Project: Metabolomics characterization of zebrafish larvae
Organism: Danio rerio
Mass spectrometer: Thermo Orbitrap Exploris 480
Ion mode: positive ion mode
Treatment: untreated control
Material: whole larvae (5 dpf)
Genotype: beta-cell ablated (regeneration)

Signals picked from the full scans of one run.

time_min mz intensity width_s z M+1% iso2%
6.98 437.189 3.8e5 5 1 17 -
6.98 241.106 2.8e5 5 - - -
6.98 378.137 9.6e4 5 - - -
7.00 278.065 6.8e5 5 - - -
7.00 208.047 4.9e5 5 - - -
7.00 210.062 3.7e5 7 - - -
7.00 196.083 3.6e5 5 - - -
7.00 501.193 2.6e5 4 - - -
7.00 222.099 1.9e5 4 - - -
7.00 292.044 1.9e5 9 - - -
7.00 199.001 1.7e5 18 - - -
7.00 102.055 1.3e5 7 - - -
7.00 165.065 1.1e5 6 - - -
7.00 242.186 1.1e5 9 - - -
7.00 199.039 9.6e4 25 - - -
7.00 232.049 9.5e4 6 - - -
7.00 479.212 7.4e4 4 - - -
7.00 281.080 7.3e4 5 - - -
7.01 247.058 5.0e5 4 - - -
7.01 116.107 5.0e5 4 - - -
7.01 177.143 2.9e5 9 - - -
7.01 151.058 1.6e5 5 - - -
7.01 403.140 1.1e5 3 - - -
7.01 346.055 9.4e4 9 - - -
7.02 120.090 5.6e5 7 - - -
7.02 379.170 1.3e5 3 - - -
7.02 309.006 9.5e4 3 - - -
7.02 155.069 8.3e4 4 - - -
7.03 156.072 6.4e5 7 - - -
7.03 233.186 4.0e5 5 - - -
7.03 450.133 2.5e5 5 - - -
7.03 200.077 1.3e5 4 - - -
7.03 567.213 7.2e4 3 - - -
7.04 236.163 4.7e5 5 - - -
7.04 273.121 4.1e5 4 - - -
7.04 287.062 1.5e5 7 - - -
7.04 414.140 1.3e5 4 - - -
7.04 134.035 1.2e5 6 - - -
7.04 263.197 1.1e5 4 - - -
7.04 176.092 1.1e5 3 - - -
